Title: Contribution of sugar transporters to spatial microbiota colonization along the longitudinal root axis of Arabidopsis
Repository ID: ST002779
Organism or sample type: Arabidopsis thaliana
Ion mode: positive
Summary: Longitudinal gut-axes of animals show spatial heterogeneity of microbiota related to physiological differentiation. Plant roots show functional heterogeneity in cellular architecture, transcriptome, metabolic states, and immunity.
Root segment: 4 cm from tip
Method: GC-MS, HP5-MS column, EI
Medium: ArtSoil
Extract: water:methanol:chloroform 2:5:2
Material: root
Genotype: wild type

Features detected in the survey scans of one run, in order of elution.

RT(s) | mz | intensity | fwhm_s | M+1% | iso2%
1393 | 328.026 | 3.0e3 | 2 | - | -
1394 | 329.029 | 3.1e3 | 13 | - | -
1394 | 343.028 | 3.8e3 | 2 | - | -
1394 | 195.050 | 2.6e3 | 21 | - | -
1396 | 328.030 | 3.2e3 | 7 | - | -
1397 | 346.083 | 3.0e3 | 6 | - | -
1397 | 315.030 | 2.5e3 | 12 | - | -
1399 | 329.028 | 3.0e3 | 9 | - | -
1399 | 192.993 | 4.4e3 | 3 | - | -
1399 | 218.106 | 3.0e3 | 2 | - | -
1399 | 191.086 | 2.6e3 | 9 | - | -
1401 | 239.176 | 7.7e3 | 3 | - | -
1401 | 80.057 | 3.7e3 | 2 | - | -
1401 | 103.055 | 3.4e3 | 4 | - | -
1401 | 67.054 | 2.2e4 | 2 | 9 | -
1401 | 143.085 | 2.0e4 | 2 | - | -
1401 | 109.100 | 1.8e4 | 2 | - | -
1401 | 121.100 | 1.8e4 | 2 | - | -
1401 | 173.131 | 1.7e4 | 2 | 21 | -
1401 | 97.100 | 1.7e4 | 2 | 12 | -
1401 | 157.099 | 1.7e4 | 2 | - | -
1401 | 135.114 | 1.4e4 | 2 | 16 | -
1401 | 117.069 | 1.4e4 | 2 | - | -
1401 | 469.382 | 1.3e4 | 2 | 41 | 10
1401 | 254.198 | 1.2e4 | 2 | - | -
1401 | 185.130 | 1.1e4 | 2 | - | -
1401 | 257.223 | 1.1e4 | 2 | 22 | -
1401 | 158.107 | 9.3e3 | 2 | - | -
1401 | 160.121 | 9.2e3 | 2 | - | -
1401 | 187.146 | 8.8e3 | 2 | - | -
1401 | 146.106 | 8.6e3 | 2 | - | -
1401 | 344.247 | 8.5e3 | 2 | - | -
1401 | 228.184 | 8.4e3 | 2 | - | -
1401 | 149.130 | 8.3e3 | 2 | 15 | -
1401 | 169.101 | 7.2e3 | 2 | - | -
1401 | 214.167 | 6.9e3 | 2 | - | -
1401 | 134.105 | 6.8e3 | 2 | - | -
1401 | 197.130 | 6.8e3 | 2 | - | -
1401 | 243.208 | 6.7e3 | 2 | 24 | -
1401 | 144.091 | 6.6e3 | 2 | - | -
1401 | 229.192 | 6.5e3 | 2 | 26 | -
1401 | 309.254 | 5.3e3 | 2 | - | -
1401 | 163.146 | 5.2e3 | 2 | 21 | -
1401 | 115.054 | 5.0e3 | 2 | - | -
1401 | 345.252 | 5.0e3 | 2 | 29 | -
1401 | 217.190 | 4.8e3 | 3 | 22 | -
1401 | 96.090 | 4.7e3 | 2 | - | -
1401 | 342.233 | 4.6e3 | 2 | - | -
1401 | 183.115 | 4.5e3 | 2 | - | -
1401 | 139.147 | 4.5e3 | 2 | - | -
1401 | 122.106 | 3.6e3 | 2 | - | -
1401 | 366.323 | 3.6e3 | 2 | 35 | -
1401 | 386.295 | 3.5e3 | 2 | 39 | -
1401 | 365.317 | 3.2e3 | 2 | - | -
1401 | 196.125 | 3.1e3 | 2 | - | -
1401 | 331.237 | 3.0e3 | 2 | - | -
1401 | 142.076 | 3.0e3 | 2 | - | -
1401 | 188.152 | 2.9e3 | 2 | - | -
1401 | 242.199 | 2.8e3 | 2 | - | -
1401 | 487.405 | 2.5e3 | 2 | - | -
1401 | 131.083 | 2.3e4 | 2 | - | -
1401 | 351.301 | 2.2e4 | 2 | - | -
1401 | 161.131 | 1.8e4 | 2 | 18 | -
1401 | 215.177 | 1.8e4 | 2 | - | -
1401 | 282.231 | 1.7e4 | 2 | - | -
1401 | 354.325 | 1.5e4 | 2 | - | -
1401 | 343.241 | 1.4e4 | 2 | - | -
1401 | 199.146 | 1.3e4 | 2 | - | -
1401 | 372.280 | 1.3e4 | 2 | 32 | -
1401 | 171.115 | 1.1e4 | 2 | - | -
1401 | 120.091 | 1.1e4 | 2 | - | -
1401 | 211.146 | 1.1e4 | 2 | - | -
1401 | 271.239 | 1.1e4 | 2 | 26 | -
1401 | 352.306 | 1.0e4 | 2 | - | -
1401 | 123.116 | 1.0e4 | 2 | 16 | -
1401 | 281.222 | 1.0e4 | 2 | - | -
1401 | 155.086 | 9.4e3 | 2 | - | -
1401 | 227.177 | 9.0e3 | 2 | - | -
1401 | 71.085 | 9.0e3 | 2 | 7 | -
1401 | 239.178 | 8.5e3 | 2 | - | -
1401 | 283.237 | 8.5e3 | 2 | 21 | -
1401 | 201.162 | 8.2e3 | 2 | 24 | -
1401 | 267.208 | 7.9e3 | 2 | 29 | -
1401 | 241.192 | 7.7e3 | 2 | - | -
1401 | 189.161 | 7.1e3 | 2 | 22 | -
1401 | 132.090 | 6.7e3 | 2 | - | -
1401 | 175.146 | 6.6e3 | 2 | - | -
1401 | 353.315 | 6.5e3 | 2 | - | -
1401 | 295.239 | 6.4e3 | 2 | - | -
1401 | 212.152 | 5.7e3 | 2 | - | -
1401 | 240.184 | 5.6e3 | 2 | - | -
1401 | 225.162 | 5.1e3 | 2 | - | -
1401 | 94.075 | 5.1e3 | 2 | - | -
1401 | 216.182 | 4.9e3 | 2 | - | -
1401 | 92.059 | 4.8e3 | 2 | - | -
1401 | 108.090 | 4.8e3 | 2 | - | -
1401 | 172.122 | 4.6e3 | 2 | - | -
1401 | 296.246 | 4.6e3 | 2 | - | -
1401 | 73.123 | 4.5e3 | 3 | - | -
1401 | 226.168 | 4.2e3 | 2 | - | -
1401 | 200.152 | 4.2e3 | 2 | - | -
1401 | 186.137 | 3.9e3 | 2 | - | -
1401 | 174.135 | 3.9e3 | 3 | - | -
1401 | 61.010 | 3.8e3 | 3 | - | -
1401 | 330.231 | 3.7e3 | 2 | - | -
1401 | 273.254 | 3.6e3 | 2 | 30 | -
1401 | 371.273 | 3.6e3 | 2 | - | -
1401 | 110.105 | 3.3e3 | 2 | - | -
1401 | 128.060 | 3.3e3 | 2 | - | -
1401 | 156.090 | 3.3e3 | 3 | - | -
1401 | 403.039 | 3.2e3 | 25 | - | -
1401 | 177.161 | 2.7e3 | 2 | - | -
1401 | 65.038 | 2.6e3 | 2 | - | -
1401 | 141.069 | 2.6e3 | 2 | - | -
1401 | 151.146 | 2.6e3 | 2 | - | -
1401 | 182.109 | 2.5e3 | 2 | - | -
1401 | 85.100 | 2.5e3 | 3 | - | -
1401 | 137.131 | 5.4e3 | 2 | - | -
1401 | 118.074 | 3.4e3 | 2 | - | -
1401 | 203.176 | 3.0e3 | 2 | - | -
1401 | 329.030 | 2.9e3 | 6 | - | -
1401 | 111.115 | 2.7e3 | 2 | - | -
1402 | 195.053 | 2.5e3 | 4 | - | -
1405 | 192.994 | 4.4e3 | 5 | - | -
1406 | 328.026 | 3.4e3 | 7 | - | -
1406 | 346.085 | 3.1e3 | 3 | - | -
1407 | 269.039 | 2.7e3 | 11 | - | -
1407 | 162.969 | 2.5e3 | 109 | - | -
1407 | 329.028 | 2.8e3 | 3 | - | -
1410 | 329.032 | 3.4e3 | 2 | - | -
1410 | 328.028 | 3.2e3 | 2 | - | -
1411 | 393.158 | 1.8e4 | 2 | 37 | 19
1411 | 450.208 | 1.2e4 | 2 | 44 | 24
1411 | 217.089 | 1.2e4 | 4 | - | -
1411 | 321.119 | 6.9e3 | 2 | 34 | 12
1411 | 169.068 | 3.9e3 | 2 | 17 | -
1411 | 129.070 | 3.3e3 | 6 | - | -
1411 | 329.026 | 3.0e3 | 5 | - | -
1411 | 243.121 | 2.9e3 | 2 | - | -
1412 | 361.166 | 7.7e3 | 2 | 34 | 20
1412 | 232.090 | 3.7e3 | 2 | - | -
1412 | 218.099 | 3.2e3 | 3 | - | -
1412 | 191.089 | 2.9e3 | 2 | - | -
1412 | 271.114 | 2.5e3 | 2 | 27 | 20
1412 | 129.036 | 2.4e3 | 6 | - | -
1412 | 328.023 | 3.4e3 | 2 | - | -
1412 | 131.034 | 4.1e3 | 2 | - | -
1412 | 269.033 | 2.5e3 | 2 | - | -
1413 | 327.017 | 9.7e3 | 2 | - | -
1413 | 267.004 | 8.7e3 | 4 | - | -
1413 | 403.038 | 2.9e3 | 16 | - | -
1413 | 295.101 | 6.6e3 | 3 | 30 | 23
1413 | 192.994 | 4.6e3 | 11 | - | -
1413 | 416.035 | 2.7e3 | 5 | - | -
1413 | 147.173 | 2.6e3 | 20 | 19 | -
1413 | 503.104 | 1.1e4 | 3 | 52 | 36
1413 | 400.988 | 4.1e3 | 4 | 38 | -
1413 | 369.119 | 4.1e3 | 3 | - | -
1413 | 267.005 | 8.6e3 | 88 | - | -
1413 | 343.026 | 5.4e3 | 4 | - | -
1413 | 225.041 | 3.3e3 | 117 | - | -
1413 | 403.030 | 3.1e3 | 2 | 39 | -
1415 | 217.091 | 5.6e3 | 2 | - | -
1418 | 329.031 | 3.1e3 | 16 | - | -
1418 | 328.027 | 3.1e3 | 3 | - | -
1419 | 329.027 | 2.8e3 | 2 | - | -
1420 | 192.994 | 4.3e3 | 2 | - | -
1422 | 328.025 | 3.0e3 | 4 | - | -
1424 | 403.037 | 3.0e3 | 3 | - | -
1424 | 192.001 | 2.5e3 | 108 | - | -
1424 | 116.061 | 3.5e3 | 2 | - | -
1424 | 482.391 | 8.9e3 | 2 | 40 | -
1424 | 80.057 | 3.9e3 | 3 | - | -
1424 | 343.032 | 3.8e3 | 8 | - | -
1424 | 484.403 | 3.7e3 | 2 | - | -
1424 | 291.211 | 3.3e3 | 2 | 28 | -
1424 | 104.060 | 2.8e3 | 2 | - | -
1424 | 269.222 | 2.5e3 | 3 | - | -
1424 | 211.146 | 2.5e3 | 2 | - | -
1424 | 173.131 | 2.2e4 | 2 | - | -
1424 | 117.069 | 1.8e4 | 2 | - | -
1424 | 203.178 | 1.7e4 | 2 | 19 | -
1424 | 123.116 | 1.7e4 | 2 | 12 | -
1424 | 146.106 | 1.6e4 | 2 | - | -
1424 | 83.085 | 1.6e4 | 2 | 11 | -
1424 | 155.087 | 1.5e4 | 2 | - | -
1424 | 157.100 | 1.5e4 | 2 | - | -
1424 | 97.100 | 1.4e4 | 2 | 9 | -
1424 | 175.146 | 1.4e4 | 2 | - | -
1424 | 85.100 | 1.3e4 | 2 | 9 | -
1424 | 148.122 | 1.3e4 | 2 | - | -
1424 | 215.177 | 1.3e4 | 2 | - | -
1424 | 171.115 | 1.2e4 | 2 | - | -
1424 | 201.162 | 1.1e4 | 2 | 23 | -
1424 | 132.090 | 1.1e4 | 2 | - | -
1424 | 354.325 | 1.1e4 | 2 | - | -
1424 | 106.075 | 1.0e4 | 2 | - | -
1424 | 261.256 | 9.3e3 | 2 | 20 | -
1424 | 137.131 | 9.2e3 | 2 | - | -
1424 | 108.091 | 8.8e3 | 2 | - | -
